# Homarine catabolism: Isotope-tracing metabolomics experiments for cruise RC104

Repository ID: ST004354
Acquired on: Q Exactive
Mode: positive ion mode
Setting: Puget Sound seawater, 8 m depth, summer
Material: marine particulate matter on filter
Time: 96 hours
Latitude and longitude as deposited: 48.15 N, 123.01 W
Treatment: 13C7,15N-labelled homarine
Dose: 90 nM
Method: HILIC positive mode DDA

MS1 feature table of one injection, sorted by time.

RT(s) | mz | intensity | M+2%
844 | 375.116 | 9.9e3 | -
844 | 242.019 | 7.7e3 | -
845 | 231.983 | 7.4e4 | 30
845 | 102.022 | 2.5e4 | -
845 | 247.960 | 2.4e4 | -
845 | 157.979 | 2.3e4 | -
845 | 240.022 | 2.2e4 | -
845 | 179.997 | 1.8e4 | -
845 | 324.032 | 1.6e4 | -
845 | 154.948 | 1.5e4 | -
845 | 304.936 | 1.4e4 | -
845 | 159.017 | 1.3e4 | -
845 | 340.010 | 9.3e3 | -
847 | 195.974 | 5.1e4 | -
847 | 95.049 | 4.3e4 | -
847 | 118.035 | 2.2e4 | -
847 | 130.933 | 1.9e4 | -
847 | 437.996 | 1.6e4 | -
847 | 345.941 | 1.0e4 | -
848 | 173.992 | 2.3e4 | -
848 | 223.986 | 1.8e4 | -
848 | 684.254 | 8.3e3 | -
850 | 124.004 | 1.9e4 | -
851 | 104.908 | 8.7e3 | -
851 | 254.965 | 8.7e3 | -
852 | 140.997 | 4.8e4 | -
852 | 127.039 | 2.8e4 | -
852 | 225.016 | 2.4e4 | -
854 | 224.979 | 6.3e4 | -
854 | 203.997 | 2.8e4 | -
854 | 240.956 | 1.7e4 | -
854 | 364.944 | 1.7e4 | -
854 | 242.977 | 1.6e4 | -
855 | 204.995 | 5.6e4 | -
855 | 348.967 | 3.3e4 | -
855 | 270.148 | 2.0e4 | -
855 | 215.088 | 1.8e4 | -
855 | 262.050 | 1.6e4 | -
855 | 343.295 | 1.2e4 | -
855 | 281.920 | 8.7e3 | -
857 | 278.063 | 4.0e4 | -
857 | 340.080 | 1.2e4 | -
857 | 596.239 | 1.2e4 | -
858 | 142.938 | 1.1e4 | -
858 | 338.924 | 1.0e4 | -
859 | 261.037 | 2.8e4 | -
859 | 198.128 | 9.9e3 | -
859 | 385.934 | 9.3e3 | -
861 | 247.020 | 1.7e4 | -
861 | 313.143 | 1.4e4 | -
861 | 181.163 | 7.8e3 | -
862 | 228.232 | 1.4e4 | -
862 | 190.048 | 8.6e3 | -
864 | 95.049 | 4.5e4 | -
864 | 339.344 | 2.9e4 | -
864 | 355.368 | 9.6e3 | -
865 | 395.951 | 2.1e4 | -
865 | 61.048 | 1.8e4 | -
865 | 167.154 | 1.6e4 | -
867 | 60.058 | 5.5e4 | -
867 | 146.980 | 5.3e4 | -
867 | 252.143 | 4.6e4 | -
867 | 138.055 | 3.1e4 | -
867 | 823.490 | 2.8e4 | -
867 | 115.557 | 2.8e4 | -
867 | 409.931 | 2.6e4 | -
867 | 179.009 | 2.1e4 | -
867 | 370.901 | 1.6e4 | -
867 | 234.185 | 1.2e4 | -
867 | 132.999 | 1.2e4 | -
867 | 159.017 | 9.4e3 | -
867 | 585.862 | 9.1e3 | -
867 | 114.111 | 9.1e3 | -
867 | 245.113 | 8.7e3 | -
868 | 161.059 | 5.0e4 | -
868 | 246.027 | 3.5e4 | -
868 | 220.023 | 2.7e4 | -
868 | 584.911 | 2.5e4 | -
868 | 134.032 | 2.3e4 | -
868 | 134.034 | 2.1e4 | -
868 | 133.425 | 1.6e4 | -
868 | 334.971 | 1.6e4 | -
868 | 599.953 | 1.3e4 | -
868 | 483.907 | 1.3e4 | -
868 | 364.020 | 1.3e4 | -
868 | 193.133 | 1.1e4 | -
868 | 563.892 | 9.6e3 | -
868 | 208.169 | 9.2e3 | -
868 | 165.147 | 8.5e3 | -
869 | 598.892 | 6.1e4 | -
869 | 469.918 | 5.0e4 | -
869 | 712.952 | 3.6e4 | -
869 | 252.964 | 3.5e4 | -
869 | 123.049 | 3.2e4 | -
869 | 699.904 | 3.2e4 | -
869 | 448.898 | 3.1e4 | -
869 | 220.970 | 2.9e4 | -
869 | 510.845 | 2.3e4 | -
869 | 84.058 | 1.9e4 | -
869 | 462.978 | 1.9e4 | -
